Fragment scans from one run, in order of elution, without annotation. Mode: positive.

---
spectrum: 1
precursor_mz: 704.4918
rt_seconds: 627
mass_to_charge: [87.0431, 117.0905, 157.1257, 175.1295, 203.1294, 229.1425, 244.1648, 286.8639, 287.1913, 365.1371, 366.1429, 371.2372, 380.2482, 417.2360, 438.2871, 447.2930, 525.3666, 622.4014, 700.9725, 701.3865, 701.5762, 702.5040, 702.9903, 704.4886]
RelativeIntensity: [27, 30, 8, 7, 9, 16, 10, 12, 8, 100, 16, 10, 8, 10, 8, 8, 7, 8, 9, 10, 8, 9, 7, 34]

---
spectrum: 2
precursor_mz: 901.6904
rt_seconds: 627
mass_to_charge: [87.0426, 283.2621, 284.2660, 365.1372, 460.8939, 559.5152, 560.5177, 561.5285, 563.2226, 879.1113, 879.2095, 880.9344, 897.6251, 897.7299, 897.7881, 897.8688, 898.2917, 898.6289, 898.7029, 898.9355, 899.1285, 899.2614, 899.6124, 899.9622, 899.9973, 900.1350, 900.1891, 901.6921]
RelativeIntensity: [3, 9, 2, 10, 2, 33, 12, 3, 5, 2, 3, 3, 3, 6, 3, 3, 2, 3, 5, 4, 4, 2, 20, 4, 3, 2, 2, 100]

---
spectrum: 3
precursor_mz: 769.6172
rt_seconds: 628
mass_to_charge: [101.0702, 108.0861, 157.1221, 239.1404, 283.2668, 284.2677, 330.8886, 336.9637, 444.2600, 447.3205, 513.3806, 531.7061, 559.4713, 559.5093, 559.5439, 692.4259, 727.0124, 747.0093, 748.9713, 765.6587, 766.4877, 766.5922, 766.6666, 767.3146, 767.5046, 767.6042, 767.7803, 769.6189]
RelativeIntensity: [2, 2, 1, 1, 2, 3, 1, 1, 1, 1, 1, 1, 1, 2, 1, 1, 1, 1, 1, 3, 2, 1, 2, 2, 2, 3, 1, 100]

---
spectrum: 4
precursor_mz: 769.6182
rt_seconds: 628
mass_to_charge: [131.0364, 283.2673, 284.2657, 307.2784, 325.2118, 361.2726, 407.0113, 454.3474, 472.2728, 559.5312, 643.1045, 659.4677, 691.7998, 711.4752, 734.5056, 744.4022, 744.5117, 765.5443, 765.6190, 765.6606, 766.6240, 766.6744, 767.5297, 767.5998, 768.0643, 769.6179]
RelativeIntensity: [1, 3, 3, 1, 2, 1, 1, 1, 1, 1, 1, 1, 1, 1, 1, 1, 1, 1, 1, 1, 1, 3, 1, 4, 1, 100]

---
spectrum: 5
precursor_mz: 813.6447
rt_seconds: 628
mass_to_charge: [87.0438, 99.0789, 101.0953, 117.0920, 175.1357, 206.1388, 283.2621, 284.2662, 305.8733, 337.1037, 431.1458, 447.2954, 489.3285, 518.8454, 525.3469, 563.3747, 634.9301, 737.4941, 791.5201, 809.6750, 810.6995, 810.9145, 811.2275, 811.5455, 811.6003, 811.6675, 812.0650, 813.6443]
RelativeIntensity: [3, 1, 1, 2, 2, 2, 2, 3, 2, 2, 1, 1, 1, 2, 2, 1, 2, 1, 1, 3, 4, 1, 2, 2, 1, 1, 2, 100]

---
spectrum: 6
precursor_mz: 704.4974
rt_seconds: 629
mass_to_charge: [81.0323, 87.0438, 99.0786, 117.0907, 200.1204, 203.1307, 247.8278, 267.1748, 305.8709, 313.1984, 331.2278, 345.2242, 365.1371, 366.1442, 447.2947, 563.3846, 679.4548, 690.4794, 701.9934, 702.1626, 702.4958, 702.5645, 704.4940]
RelativeIntensity: [12, 31, 14, 15, 10, 10, 13, 11, 13, 8, 9, 7, 100, 25, 8, 11, 12, 11, 8, 9, 7, 8, 31]

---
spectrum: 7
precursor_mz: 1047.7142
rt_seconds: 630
mass_to_charge: [87.0447, 88.0468, 227.1330, 261.1751, 277.1547, 447.2918, 533.3347, 634.4409, 661.4544, 742.6161, 795.5354, 887.5411, 908.3964, 975.8806, 996.1807, 1023.7067, 1024.2062, 1024.7216, 1025.2109, 1033.3494, 1043.8019, 1044.2310, 1044.7284, 1045.1543, 1045.2271, 1045.5959, 1045.7487, 1047.7172]
RelativeIntensity: [11, 2, 2, 4, 2, 2, 2, 2, 3, 2, 2, 2, 2, 2, 2, 4, 8, 5, 4, 2, 4, 18, 20, 2, 13, 2, 14, 100]

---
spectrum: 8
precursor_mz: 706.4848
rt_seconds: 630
mass_to_charge: [81.0317, 87.0432, 101.0952, 115.0751, 157.0998, 175.1325, 186.1243, 215.1448, 229.1404, 244.1654, 247.8363, 258.1653, 286.8606, 313.1942, 325.2265, 331.2302, 351.2284, 365.1376, 366.1384, 438.2956, 703.4789, 703.7235, 703.8150, 704.1448, 704.4944, 704.8309, 704.9709, 706.4847]
RelativeIntensity: [3, 4, 3, 3, 2, 3, 3, 5, 2, 2, 2, 2, 2, 2, 4, 2, 2, 32, 7, 2, 3, 2, 8, 9, 14, 10, 3, 100]

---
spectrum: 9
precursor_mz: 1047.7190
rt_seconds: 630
mass_to_charge: [87.0439, 88.0419, 101.0927, 203.1318, 261.1644, 332.2578, 387.0242, 399.2289, 447.2025, 505.3386, 802.8999, 809.8824, 885.1901, 911.5862, 923.8384, 936.4142, 959.7924, 1023.7297, 1024.2070, 1024.7225, 1039.8903, 1043.7736, 1044.2220, 1044.7231, 1044.9084, 1045.2405, 1045.7646, 1047.7166]
RelativeIntensity: [8, 1, 2, 3, 2, 2, 1, 2, 2, 1, 2, 2, 1, 2, 1, 1, 1, 6, 5, 3, 2, 2, 12, 20, 2, 16, 18, 100]

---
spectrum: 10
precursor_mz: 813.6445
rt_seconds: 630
mass_to_charge: [87.0444, 99.0792, 115.0741, 117.0876, 186.1245, 235.1602, 283.2666, 284.2698, 285.2659, 301.1970, 460.2999, 468.3220, 518.3401, 557.4129, 583.8868, 670.4534, 677.4425, 737.5095, 742.5555, 809.5304, 809.6916, 810.6243, 810.6829, 811.5341, 811.6202, 811.9000, 812.0587, 813.6440]
RelativeIntensity: [2, 2, 2, 3, 2, 3, 5, 3, 2, 2, 3, 1, 3, 3, 2, 2, 1, 2, 2, 2, 3, 2, 2, 4, 5, 2, 4, 100]

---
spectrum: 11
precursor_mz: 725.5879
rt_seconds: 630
mass_to_charge: [87.0446, 206.1453, 254.1744, 267.1705, 329.8621, 613.4146, 621.4294, 643.8104, 664.4532, 675.4409, 685.3192, 685.4379, 686.4468, 687.4385, 705.4665, 705.7971, 706.1365, 706.4390, 706.4863, 706.8244, 722.5096, 722.5926, 723.5156, 723.5687, 723.6346, 723.9899, 725.5906]
RelativeIntensity: [3, 5, 3, 3, 4, 3, 3, 3, 4, 3, 3, 48, 24, 7, 8, 5, 14, 4, 5, 11, 5, 5, 7, 15, 5, 7, 100]

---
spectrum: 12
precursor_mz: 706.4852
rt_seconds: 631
mass_to_charge: [87.0450, 99.0809, 101.0958, 117.0901, 157.1205, 203.1323, 215.1431, 229.1405, 244.1627, 248.1665, 267.1788, 273.1872, 287.1891, 305.8758, 325.2194, 365.1373, 366.1384, 447.2978, 467.3135, 505.3391, 703.2205, 703.8114, 703.9877, 704.1501, 704.4902, 704.8280, 704.9765, 706.4833]
RelativeIntensity: [4, 3, 4, 4, 2, 2, 2, 2, 2, 3, 2, 2, 2, 2, 2, 26, 6, 2, 2, 2, 4, 8, 3, 4, 16, 6, 2, 100]

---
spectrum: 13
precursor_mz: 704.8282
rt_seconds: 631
mass_to_charge: [81.0312, 87.0433, 99.0800, 117.0917, 175.1318, 186.1242, 200.1256, 215.1450, 233.1783, 247.8305, 258.1637, 287.1914, 302.2017, 363.9133, 365.1362, 366.1369, 447.2956, 467.3209, 563.3829, 621.4202, 661.4501, 679.4629, 698.8365, 699.1603, 701.5330, 702.5002, 703.2049, 704.8287]
RelativeIntensity: [10, 20, 8, 16, 16, 13, 9, 13, 9, 11, 8, 8, 7, 8, 100, 15, 12, 9, 15, 12, 8, 16, 7, 11, 12, 8, 9, 16]

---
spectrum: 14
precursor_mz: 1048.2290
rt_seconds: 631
mass_to_charge: [87.0433, 145.0860, 505.3365, 679.4617, 706.1856, 737.5100, 786.0173, 795.5486, 803.2468, 853.5794, 854.6015, 911.6178, 1002.4723, 1023.7135, 1024.2131, 1024.7084, 1043.7803, 1044.1396, 1044.2306, 1044.7406, 1045.2491, 1045.5076, 1045.7412, 1046.2621, 1046.5259, 1046.5767, 1046.7078, 1048.2297]
RelativeIntensity: [10, 2, 4, 3, 2, 2, 2, 4, 2, 3, 2, 2, 2, 6, 8, 2, 2, 3, 15, 18, 17, 3, 12, 5, 3, 3, 100, 95]

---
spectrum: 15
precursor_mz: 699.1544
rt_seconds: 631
mass_to_charge: [81.0322, 87.0448, 99.0821, 117.0915, 157.1193, 175.1317, 186.1230, 215.1486, 229.1472, 233.1780, 244.1686, 273.1920, 306.2105, 325.2265, 389.2494, 438.2847, 447.2944, 467.3199, 525.3485, 559.5215, 655.9314, 675.9547, 680.4675, 695.4888, 695.9780, 696.4651, 696.5759, 697.5001]
RelativeIntensity: [30, 100, 47, 41, 22, 21, 40, 28, 23, 23, 22, 17, 24, 22, 24, 18, 39, 23, 23, 23, 18, 18, 25, 22, 19, 26, 22, 25]

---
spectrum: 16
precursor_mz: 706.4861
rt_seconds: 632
mass_to_charge: [81.0306, 87.0450, 99.0821, 117.0913, 157.1277, 186.1255, 215.1534, 233.1782, 247.8306, 267.1769, 286.8575, 305.8694, 325.2193, 331.2261, 345.2306, 365.1364, 366.1414, 389.2639, 447.2924, 496.8275, 703.2242, 703.4772, 703.7370, 703.8260, 704.1498, 704.4949, 704.8358, 706.4853]
RelativeIntensity: [2, 3, 3, 2, 2, 3, 2, 2, 2, 2, 2, 3, 2, 2, 2, 21, 5, 2, 2, 2, 2, 3, 2, 4, 6, 8, 8, 100]

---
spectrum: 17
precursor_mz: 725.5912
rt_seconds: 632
mass_to_charge: [87.0442, 284.2658, 285.8421, 302.7069, 309.2388, 337.1111, 445.3132, 664.4715, 681.4683, 685.2927, 685.4371, 686.4381, 687.4340, 696.7753, 705.8011, 706.1521, 706.4751, 706.8204, 707.1711, 721.5050, 722.4808, 722.5289, 722.5862, 722.6309, 722.7626, 723.5665, 723.8547, 725.5915]
RelativeIntensity: [2, 3, 1, 1, 1, 2, 1, 1, 1, 2, 15, 6, 1, 1, 3, 6, 3, 9, 2, 2, 2, 2, 1, 3, 2, 4, 2, 100]

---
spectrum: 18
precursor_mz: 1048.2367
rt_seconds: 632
mass_to_charge: [87.0445, 158.1285, 175.1326, 273.1631, 302.7150, 313.2046, 319.2112, 329.1969, 389.2530, 443.5417, 467.3260, 533.3281, 553.6907, 621.4138, 738.5060, 803.2325, 803.9036, 1023.7208, 1024.1992, 1025.2000, 1025.7031, 1044.2339, 1044.7334, 1045.2421, 1045.7428, 1046.2415, 1046.7094, 1048.2301]
RelativeIntensity: [12, 2, 2, 2, 2, 2, 2, 3, 2, 2, 2, 2, 2, 3, 2, 3, 2, 4, 4, 2, 2, 12, 17, 17, 11, 6, 57, 100]

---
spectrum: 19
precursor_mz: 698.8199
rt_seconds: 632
mass_to_charge: [81.0312, 87.0428, 99.0814, 117.0927, 176.1337, 186.1278, 203.1343, 215.1488, 233.1747, 247.8316, 258.1638, 267.1766, 305.8746, 325.2168, 337.1078, 345.2275, 389.2953, 409.2660, 417.3104, 438.2922, 438.8001, 447.2910, 467.3084, 522.0574, 563.3774, 679.4680, 695.5104, 696.4590]
RelativeIntensity: [94, 52, 45, 100, 38, 65, 44, 45, 41, 55, 44, 57, 43, 56, 36, 47, 36, 57, 39, 57, 43, 55, 64, 36, 53, 49, 39, 64]

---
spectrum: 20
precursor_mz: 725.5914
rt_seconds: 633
mass_to_charge: [81.0313, 87.0431, 117.0918, 283.2625, 284.2638, 287.1906, 337.1060, 560.6829, 663.4515, 685.4308, 686.3813, 686.4422, 687.4427, 705.4620, 706.1487, 706.4842, 706.8232, 707.1628, 722.5018, 722.5518, 722.6353, 723.4901, 723.5803, 723.6883, 723.7426, 723.8451, 723.9933, 725.5909]
RelativeIntensity: [1, 3, 1, 2, 1, 1, 1, 1, 1, 20, 1, 6, 2, 1, 5, 5, 3, 2, 2, 1, 3, 2, 2, 1, 1, 1, 2, 100]

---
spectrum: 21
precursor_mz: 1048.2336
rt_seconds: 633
mass_to_charge: [87.0447, 117.0893, 157.0985, 175.1329, 365.1273, 385.2628, 389.2528, 417.2415, 447.3027, 505.3383, 802.9012, 853.5896, 969.6611, 1001.1998, 1018.6993, 1023.6946, 1024.2075, 1024.2461, 1025.1920, 1044.2090, 1044.7343, 1045.2269, 1045.7435, 1046.0426, 1046.2566, 1046.5558, 1046.7096, 1048.2299]
RelativeIntensity: [4, 3, 2, 3, 2, 2, 3, 4, 2, 4, 4, 3, 3, 3, 3, 5, 3, 3, 3, 7, 11, 10, 12, 3, 8, 4, 52, 100]

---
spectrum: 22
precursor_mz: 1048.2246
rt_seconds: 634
mass_to_charge: [87.0443, 117.0900, 175.1317, 176.1357, 203.1292, 273.1874, 417.2560, 504.3557, 505.3403, 737.5040, 795.5483, 802.9239, 892.4921, 1012.6193, 1018.1749, 1019.1694, 1023.6936, 1024.2209, 1024.7104, 1044.2286, 1044.7385, 1045.2493, 1045.7428, 1046.2495, 1046.4875, 1046.6125, 1046.7003, 1048.2340]
RelativeIntensity: [4, 3, 2, 2, 3, 3, 2, 2, 2, 3, 2, 3, 2, 2, 2, 2, 4, 2, 2, 6, 12, 13, 14, 6, 2, 3, 46, 100]

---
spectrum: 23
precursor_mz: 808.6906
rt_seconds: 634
mass_to_charge: [81.0310, 87.0437, 283.2640, 284.2696, 285.2687, 365.1424, 413.9669, 524.0913, 524.3723, 557.4049, 597.3917, 728.4999, 737.4742, 759.5076, 803.5705, 804.2310, 804.5615, 804.8914, 805.2248, 805.5466, 806.5450, 808.6895]
RelativeIntensity: [4, 3, 100, 18, 5, 4, 3, 3, 3, 3, 3, 4, 3, 3, 4, 18, 20, 19, 8, 9, 6, 26]

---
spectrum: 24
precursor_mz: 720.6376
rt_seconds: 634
mass_to_charge: [115.0751, 186.9853, 195.1524, 261.8802, 283.2631, 284.2704, 285.2726, 290.2071, 323.1056, 337.1027, 371.2418, 439.9943, 453.0360, 466.7909, 467.3214, 505.3424, 519.2230, 592.2260, 663.4547, 685.4291, 703.4684, 717.5528, 718.4614, 718.5306, 718.6004, 720.6309]
RelativeIntensity: [6, 6, 6, 5, 100, 20, 10, 5, 5, 13, 6, 6, 5, 6, 5, 6, 6, 5, 6, 8, 7, 6, 5, 7, 20, 35]

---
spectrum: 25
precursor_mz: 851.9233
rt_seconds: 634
mass_to_charge: [99.0791, 175.1342, 235.1604, 283.2610, 284.2648, 302.2098, 366.7342, 441.3188, 511.3275, 540.8588, 549.3635, 554.8588, 705.8231, 797.5426, 802.8954, 803.1882, 803.2399, 803.5561, 803.8840, 806.5399, 814.5421, 817.3624, 847.5872, 849.6918, 849.9297, 850.0844, 850.2617, 851.9241]
RelativeIntensity: [10, 7, 9, 82, 9, 6, 6, 7, 7, 12, 6, 6, 6, 8, 25, 9, 9, 12, 10, 7, 7, 6, 9, 6, 23, 13, 24, 100]

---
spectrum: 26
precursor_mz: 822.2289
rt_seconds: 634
mass_to_charge: [87.0449, 99.0798, 117.0923, 145.0845, 203.1307, 305.2126, 429.2306, 467.3181, 706.1881, 802.8857, 803.2235, 803.5579, 803.8912, 804.5302, 806.2454, 817.8940, 818.2341, 818.5673, 818.9040, 819.0605, 819.2474, 819.5811, 819.6464, 819.9080, 820.1652, 820.2293, 820.5610, 822.2239]
RelativeIntensity: [9, 6, 9, 6, 9, 6, 6, 6, 6, 50, 58, 43, 34, 7, 6, 31, 56, 79, 29, 6, 10, 12, 7, 24, 6, 42, 57, 100]

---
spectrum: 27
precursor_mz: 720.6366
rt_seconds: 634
mass_to_charge: [99.1156, 184.8887, 186.1255, 255.1471, 257.1656, 283.2602, 284.2671, 285.2807, 299.2025, 303.1835, 337.0994, 338.1060, 366.1958, 411.3561, 522.3964, 522.8611, 590.0667, 608.3989, 685.4419, 702.4980, 716.8241, 718.3972, 718.5130, 718.5866, 720.6275]
RelativeIntensity: [8, 6, 5, 6, 6, 100, 19, 7, 6, 5, 15, 6, 5, 8, 7, 6, 5, 5, 8, 6, 6, 7, 8, 6, 63]

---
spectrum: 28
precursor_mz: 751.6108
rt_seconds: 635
mass_to_charge: [87.0437, 163.1449, 203.1216, 221.1322, 309.2470, 327.8163, 352.1236, 400.2651, 505.3411, 597.3774, 725.4717, 726.5822, 740.2081, 747.4919, 748.1720, 748.4995, 748.5723, 748.6396, 749.0171, 749.1577, 749.4924, 749.5745, 749.6024, 749.8820, 750.0197, 751.6081]
RelativeIntensity: [5, 3, 3, 2, 2, 3, 2, 3, 2, 3, 4, 3, 4, 4, 10, 10, 5, 5, 3, 4, 15, 5, 6, 4, 4, 100]

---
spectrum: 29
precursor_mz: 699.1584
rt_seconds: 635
mass_to_charge: [87.0443, 99.0813, 101.0960, 117.0903, 157.1243, 175.1351, 186.1223, 203.1309, 215.1449, 228.8165, 233.1756, 244.1651, 247.8221, 306.2103, 309.2760, 363.9153, 389.2555, 447.2974, 467.3080, 496.3484, 496.8291, 505.3297, 525.3241, 559.5210, 621.4141, 679.4609, 696.4772, 697.6176]
RelativeIntensity: [82, 90, 51, 100, 42, 44, 55, 51, 96, 41, 86, 97, 39, 43, 41, 44, 64, 46, 83, 41, 51, 69, 45, 45, 52, 55, 61, 41]

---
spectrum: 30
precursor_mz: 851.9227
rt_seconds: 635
mass_to_charge: [85.1004, 117.0889, 151.8350, 175.1323, 283.2604, 284.2679, 467.3104, 582.3904, 684.4244, 709.4819, 737.5081, 802.8888, 803.2227, 803.5540, 803.8958, 805.5344, 815.5643, 842.3102, 848.2773, 848.5768, 849.2924, 849.5807, 849.6272, 849.6995, 849.9247, 850.0598, 850.2780, 851.9178]
RelativeIntensity: [8, 9, 7, 10, 43, 10, 8, 9, 12, 8, 8, 14, 15, 16, 9, 10, 8, 7, 7, 7, 8, 14, 11, 9, 12, 9, 22, 100]

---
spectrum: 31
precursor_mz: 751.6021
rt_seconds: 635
mass_to_charge: [80.9485, 226.9510, 254.1778, 293.1844, 316.2219, 337.1043, 584.9460, 631.1005, 679.4567, 702.4979, 706.8331, 707.1548, 747.0676, 747.6608, 747.6972, 748.1732, 748.3932, 748.4981, 748.5950, 748.7643, 748.8445, 749.0161, 749.1707, 749.5042, 749.5616, 749.6105, 749.8481, 751.6083]
RelativeIntensity: [2, 2, 2, 2, 2, 3, 2, 3, 3, 2, 4, 2, 3, 4, 2, 4, 2, 8, 4, 2, 3, 2, 5, 5, 3, 5, 6, 100]

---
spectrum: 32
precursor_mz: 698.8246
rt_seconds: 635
mass_to_charge: [99.0800, 101.0720, 117.0899, 157.1019, 175.1337, 186.1194, 215.1444, 233.1730, 241.1082, 273.1907, 305.8702, 306.2087, 313.1987, 345.2329, 389.2551, 409.2708, 438.2865, 438.7893, 447.3057, 467.3120, 495.8300, 496.3261, 505.3364, 525.3530, 560.5182, 621.4153, 679.4634, 695.2311]
RelativeIntensity: [52, 46, 72, 77, 100, 74, 61, 55, 45, 58, 52, 52, 52, 43, 52, 49, 53, 44, 48, 45, 45, 58, 90, 65, 46, 43, 88, 71]

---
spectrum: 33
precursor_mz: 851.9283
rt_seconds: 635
mass_to_charge: [89.0595, 99.0449, 226.9585, 283.2634, 284.2659, 331.2065, 337.1009, 424.2801, 429.2516, 447.2872, 505.3286, 554.3894, 641.4372, 703.4976, 737.5004, 767.5165, 802.8926, 803.2166, 805.5162, 806.5375, 847.6086, 848.2969, 849.5850, 849.6422, 849.9335, 850.0718, 850.2681, 851.9208]
RelativeIntensity: [5, 5, 4, 34, 7, 5, 4, 4, 4, 6, 4, 5, 5, 5, 4, 5, 15, 11, 9, 5, 6, 4, 9, 8, 15, 5, 13, 100]

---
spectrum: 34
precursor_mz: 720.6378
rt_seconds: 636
mass_to_charge: [87.0443, 117.0943, 173.1158, 247.1003, 283.2629, 284.2702, 288.1435, 298.6759, 301.8263, 337.1032, 357.2248, 365.1021, 389.2476, 400.2885, 419.2892, 423.2650, 430.2255, 474.8261, 496.2760, 514.3287, 595.3708, 619.8011, 673.8887, 685.4292, 717.5272, 718.5219, 718.5788, 718.6156]
RelativeIntensity: [10, 7, 6, 6, 100, 15, 6, 5, 5, 5, 5, 5, 6, 5, 5, 5, 4, 6, 6, 5, 6, 6, 5, 8, 11, 7, 8, 6]

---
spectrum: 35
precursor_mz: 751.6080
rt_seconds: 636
mass_to_charge: [87.0461, 175.1295, 185.0840, 186.1294, 198.1220, 309.2812, 369.2450, 690.4963, 695.7951, 702.4755, 706.5059, 707.1592, 725.1634, 734.0018, 747.4857, 747.5497, 747.6421, 747.7684, 748.1818, 748.5104, 748.5909, 749.1758, 749.4990, 749.5811, 749.6710, 749.8329, 749.8932, 751.6080]
RelativeIntensity: [2, 3, 2, 3, 2, 2, 2, 2, 2, 2, 5, 2, 2, 3, 4, 2, 3, 2, 3, 10, 2, 6, 8, 12, 2, 4, 2, 100]

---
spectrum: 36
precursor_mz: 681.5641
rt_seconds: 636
mass_to_charge: [337.1045, 338.1097, 365.0107, 365.1350, 366.1397, 367.1146, 367.1418, 439.2005, 551.3145, 663.4510, 678.4133, 679.4451, 679.5356, 681.5642]
RelativeIntensity: [50, 6, 2, 100, 23, 2, 2, 2, 3, 3, 7, 4, 2, 48]

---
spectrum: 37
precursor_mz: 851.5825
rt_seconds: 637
mass_to_charge: [99.0821, 177.1110, 233.1749, 267.1931, 283.2644, 284.2664, 354.9207, 438.2888, 467.2960, 481.8091, 569.8844, 593.3841, 802.8820, 803.2309, 803.5601, 803.8957, 805.5291, 806.5549, 808.0226, 829.3764, 848.2755, 848.6407, 848.9361, 849.5724, 849.9257, 851.5744]
RelativeIntensity: [5, 5, 10, 4, 47, 13, 4, 4, 6, 4, 5, 5, 10, 14, 12, 5, 5, 6, 5, 5, 7, 6, 6, 7, 20, 100]

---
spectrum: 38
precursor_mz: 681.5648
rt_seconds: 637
mass_to_charge: [337.1045, 338.1059, 339.1126, 365.1364, 366.1388, 367.1453, 607.3929, 678.4150, 678.5084, 679.4241, 679.5388, 681.5641]
RelativeIntensity: [61, 10, 4, 100, 14, 5, 3, 7, 3, 3, 3, 72]

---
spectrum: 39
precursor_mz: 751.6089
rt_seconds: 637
mass_to_charge: [81.0324, 87.0428, 108.0853, 216.9402, 309.2701, 310.2530, 316.2046, 324.9753, 325.2152, 358.1828, 403.2608, 417.2153, 588.5424, 681.9404, 706.1541, 725.4966, 747.4854, 747.6494, 748.5015, 748.6786, 748.8049, 748.8409, 748.9976, 749.1891, 749.5065, 749.6015, 749.8600, 751.6084]
RelativeIntensity: [2, 4, 4, 2, 2, 3, 2, 2, 2, 2, 3, 2, 2, 2, 3, 3, 6, 2, 5, 3, 2, 2, 2, 4, 9, 3, 2, 100]

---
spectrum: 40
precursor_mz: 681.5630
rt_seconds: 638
mass_to_charge: [326.2193, 337.1049, 338.1071, 365.0824, 365.1357, 366.1399, 663.4576, 678.4136, 678.5017, 679.4208, 681.5654]
RelativeIntensity: [2, 48, 13, 4, 97, 23, 3, 5, 2, 3, 100]

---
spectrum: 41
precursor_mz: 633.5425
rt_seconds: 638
mass_to_charge: [90.9754, 158.9652, 243.1177, 253.8581, 265.2555, 293.0286, 305.1922, 313.2020, 323.2533, 324.2555, 333.2763, 337.1048, 352.3376, 365.1420, 388.9876, 450.2712, 467.9794, 473.6502, 517.0790, 586.4133, 629.7703, 630.1053, 630.3417, 631.4098, 631.4713, 631.5216, 631.9928, 633.5474]
RelativeIntensity: [2, 4, 2, 2, 2, 2, 2, 2, 16, 4, 3, 4, 3, 2, 3, 2, 2, 5, 2, 3, 2, 4, 2, 12, 6, 4, 2, 100]

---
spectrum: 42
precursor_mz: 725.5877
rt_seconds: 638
mass_to_charge: [87.0438, 117.0903, 200.1244, 258.1687, 284.2781, 287.1882, 301.1741, 316.7057, 589.5349, 685.4335, 686.4352, 687.4540, 704.9766, 706.1537, 706.4851, 706.8157, 709.8041, 721.6458, 722.5186, 722.5663, 722.9972, 723.1655, 723.4992, 723.5794, 723.8331, 725.5905]
RelativeIntensity: [4, 1, 1, 1, 1, 1, 1, 1, 1, 11, 3, 1, 1, 3, 3, 2, 1, 1, 1, 1, 1, 2, 3, 2, 2, 100]

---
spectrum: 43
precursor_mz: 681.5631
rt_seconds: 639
mass_to_charge: [284.2674, 325.2123, 337.0664, 337.1032, 338.0784, 338.1099, 365.1365, 366.1399, 367.1423, 403.2556, 663.4485, 678.4067, 678.4349, 678.5961, 679.4128, 679.4667, 679.5471, 681.5652]
RelativeIntensity: [2, 3, 2, 29, 1, 7, 68, 13, 2, 2, 2, 2, 2, 2, 2, 2, 3, 100]

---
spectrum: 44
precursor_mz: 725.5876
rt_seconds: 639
mass_to_charge: [81.0307, 87.0444, 200.1227, 283.2657, 284.2643, 287.1798, 588.5264, 685.3765, 685.4394, 686.4418, 706.1517, 706.4833, 706.8101, 707.1575, 722.5010, 723.1629, 723.4921, 723.5785, 723.8351, 723.9827, 725.5900]
RelativeIntensity: [2, 3, 1, 1, 1, 1, 1, 1, 8, 4, 3, 3, 2, 1, 1, 3, 3, 1, 2, 1, 100]

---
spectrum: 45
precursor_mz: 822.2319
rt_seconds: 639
mass_to_charge: [81.0300, 87.0452, 101.0713, 101.0970, 229.1476, 258.1660, 283.2681, 350.9231, 365.1439, 372.2414, 403.2618, 787.0167, 802.8060, 802.8850, 803.2228, 803.5549, 803.8913, 817.8964, 818.2313, 818.4619, 818.5719, 818.7382, 819.4743, 819.5503, 819.8903, 820.2490, 820.5710, 822.2264]
RelativeIntensity: [6, 17, 6, 7, 6, 6, 8, 6, 7, 6, 6, 6, 8, 41, 55, 21, 18, 24, 13, 6, 16, 7, 9, 7, 22, 27, 33, 100]

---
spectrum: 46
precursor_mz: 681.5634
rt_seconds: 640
mass_to_charge: [325.2110, 337.1039, 338.1091, 365.1368, 366.1390, 403.2586, 663.4561, 678.4059, 679.4119, 679.5436, 681.5657]
RelativeIntensity: [3, 32, 7, 75, 12, 2, 2, 4, 2, 2, 100]

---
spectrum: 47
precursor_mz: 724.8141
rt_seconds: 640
mass_to_charge: [87.0435, 99.0817, 200.1233, 229.1449, 233.1742, 258.1590, 283.2586, 284.2683, 287.1813, 392.9272, 417.2423, 469.3500, 495.3407, 663.4366, 685.4348, 686.3996, 686.4440, 706.1561, 706.4975, 721.5035, 721.6346, 722.5215, 722.5647, 722.6432, 723.1608, 724.8164]
RelativeIntensity: [19, 5, 8, 9, 5, 7, 16, 20, 5, 6, 5, 5, 6, 5, 41, 7, 17, 11, 9, 15, 9, 5, 5, 6, 30, 100]

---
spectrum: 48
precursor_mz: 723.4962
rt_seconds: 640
mass_to_charge: [81.0313, 87.0438, 256.1730, 276.8402, 283.2651, 284.2637, 394.2487, 588.5433, 655.4429, 685.4331, 686.4374, 705.4572, 706.8345, 707.4910, 709.4684, 710.1680, 719.5162, 719.5900, 719.9965, 720.5598, 720.6259, 721.5153, 721.6406, 723.4967]
RelativeIntensity: [12, 61, 13, 14, 100, 22, 13, 13, 11, 82, 35, 14, 12, 11, 12, 14, 11, 20, 20, 14, 39, 14, 30, 73]

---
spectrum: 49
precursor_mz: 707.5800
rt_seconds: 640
mass_to_charge: [99.0803, 157.1243, 215.1439, 244.1610, 247.8353, 267.1764, 337.1046, 365.1357, 366.1356, 367.1394, 389.2596, 438.2900, 447.2949, 467.3092, 495.3170, 496.3271, 505.3321, 525.3549, 554.3742, 554.8738, 640.4280, 679.4614, 704.4977, 704.8382, 705.1746, 705.4670, 705.7963, 707.5801]
RelativeIntensity: [8, 6, 6, 7, 7, 6, 7, 100, 17, 5, 7, 9, 11, 10, 5, 11, 6, 8, 6, 6, 6, 13, 16, 12, 13, 18, 30, 57]

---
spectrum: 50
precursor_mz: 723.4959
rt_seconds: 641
mass_to_charge: [87.0433, 203.1290, 283.2652, 284.2667, 685.4339, 686.4432, 706.1402, 706.4698, 719.6035, 720.0017, 720.4981, 720.5490, 720.6267, 720.9506, 721.4888, 721.5496, 721.6456, 723.4951]
RelativeIntensity: [42, 11, 100, 16, 35, 24, 12, 16, 13, 12, 18, 9, 31, 8, 13, 17, 20, 32]

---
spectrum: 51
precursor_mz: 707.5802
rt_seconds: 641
mass_to_charge: [99.0803, 233.1785, 267.1743, 273.1838, 337.1058, 363.9105, 365.1357, 366.1403, 409.7692, 429.2839, 438.7931, 447.2987, 467.8075, 496.3310, 505.3362, 525.8729, 561.3632, 563.3820, 641.4266, 679.4620, 699.1622, 704.4817, 704.8382, 704.9736, 705.1711, 705.4594, 705.8012, 707.5824]
RelativeIntensity: [11, 6, 6, 10, 6, 6, 100, 16, 7, 5, 5, 9, 5, 11, 11, 5, 6, 9, 5, 12, 6, 12, 17, 9, 9, 23, 27, 95]

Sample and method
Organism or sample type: Homo sapiens
Acquired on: maXis
Sample: material: feces
Dataset: Danone fermentation study
MassIVE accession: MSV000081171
